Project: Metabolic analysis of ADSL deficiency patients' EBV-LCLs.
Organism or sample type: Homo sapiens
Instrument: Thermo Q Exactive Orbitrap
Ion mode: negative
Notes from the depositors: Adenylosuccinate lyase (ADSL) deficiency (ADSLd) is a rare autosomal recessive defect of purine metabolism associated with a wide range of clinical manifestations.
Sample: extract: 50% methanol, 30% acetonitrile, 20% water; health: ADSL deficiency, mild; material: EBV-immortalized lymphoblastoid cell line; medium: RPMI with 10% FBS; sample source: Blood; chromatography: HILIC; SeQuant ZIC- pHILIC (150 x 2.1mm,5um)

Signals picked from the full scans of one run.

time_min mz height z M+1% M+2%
11.17 122.985 8.4e5 - - -
11.17 152.012 8.1e5 - - -
11.17 78.959 7.4e5 - - -
11.19 100.986 3.3e6 - - -
11.19 116.929 1.7e6 - - -
11.19 145.062 1.3e6 1 6 -
11.19 90.971 9.1e5 - - -
11.19 114.056 8.0e5 - - -
11.21 87.045 1.3e6 - - -
11.23 169.098 1.5e6 1 9 -
11.25 144.975 7.2e5 - - -
11.31 94.981 1.2e7 - - -
11.31 341.109 2.0e6 1 13 -
11.31 112.041 8.3e5 1 7 -
11.31 114.056 7.7e5 - - -
11.35 166.015 2.6e6 1 8 -
11.35 122.025 1.2e6 1 8 -
11.38 89.025 1.6e6 - - -
11.40 90.971 8.9e5 - - -
11.44 172.958 5.1e6 - - -
11.48 117.019 8.1e6 1 5 1
11.52 143.108 1.0e6 - - -
11.54 323.029 1.3e6 1 10 -
11.54 87.045 1.3e6 - - -
11.56 94.981 1.2e7 - - -
11.56 147.030 7.8e6 1 6 1
11.56 129.019 9.5e5 1 7 -
11.59 101.024 1.0e6 - - -
11.63 87.045 1.3e6 - - -
11.63 102.056 1.0e6 - - -
11.63 170.997 7.3e5 - - -
11.65 179.056 4.6e7 1 7 1
11.65 359.120 2.9e6 1 13 3
11.65 161.046 1.4e6 1 6 -
11.67 145.014 3.9e6 1 5 -
11.67 101.024 1.4e6 1 6 -
11.67 215.033 9.8e5 1 6 30
11.69 302.534 2.2e6 1 5 -
11.69 628.057 1.5e6 1 20 4
11.69 242.052 8.6e5 1 6 -
11.71 606.075 1.4e7 1 21 6
11.71 87.045 1.2e6 - - -
11.71 96.970 1.2e6 - - -
11.82 143.108 1.0e6 - - -
11.88 116.929 1.0e6 - - -
11.90 94.981 1.1e7 1 0 4
11.92 90.971 1.1e6 - - -
11.92 143.108 1.0e6 - - -
11.95 194.906 2.1e6 - - -
11.97 333.060 1.9e6 1 10 3
12.03 96.970 1.6e7 - - -
12.05 91.022 1.7e6 - - -
12.05 84.009 1.2e6 - - -
12.05 102.056 9.8e5 - - -
12.07 93.035 3.6e6 - - -
12.07 89.025 1.9e6 - - -
12.07 133.009 8.6e5 - - -
12.11 87.045 1.3e6 - - -
12.14 133.014 1.5e8 1 5 1
12.14 196.895 1.7e7 - - -
12.14 115.004 1.2e7 1 5 1
12.14 78.959 6.3e6 - - -
12.14 426.023 5.8e6 1 12 2
12.14 116.929 2.5e6 - - -
12.14 91.022 1.8e6 - - -
12.14 232.940 1.7e6 - - -
12.14 197.895 1.7e6 1 15 -
12.14 230.991 1.6e6 - - -
12.14 178.884 1.2e6 - - -
12.14 194.900 8.9e5 - - -
12.14 331.948 7.7e5 - - -
12.18 96.970 9.4e7 - - -
12.18 94.981 5.9e6 - - -
12.20 84.009 1.3e6 - - -
12.22 101.061 2.4e6 - - -
12.22 91.022 1.8e6 - - -
12.24 78.959 7.3e6 - - -
12.26 96.970 9.6e7 - - -
12.26 390.901 1.7e6 - - -
12.26 118.952 1.2e6 - - -
12.26 98.974 8.9e5 - - -
12.26 512.823 8.7e5 - - -
12.28 194.946 3.6e7 1 0 2
12.28 176.936 1.4e7 1 0 2
12.28 292.924 1.0e7 - - -
12.28 216.929 2.6e6 - - -
12.28 100.986 1.9e6 - - -
12.28 314.906 1.3e6 - - -
12.28 412.883 1.3e6 - - -
12.28 143.108 1.1e6 - - -
12.28 334.880 1.0e6 1 4 -
12.28 136.962 8.4e5 - - -
12.28 152.986 8.0e5 - - -
12.31 174.947 4.8e6 - - -
12.31 254.914 2.7e6 - - -
12.35 115.077 1.7e6 - - -
12.35 91.022 1.6e6 - - -
12.37 138.020 8.9e5 - - -
12.39 168.991 2.8e6 1 5 -
12.39 91.022 1.8e6 - - -
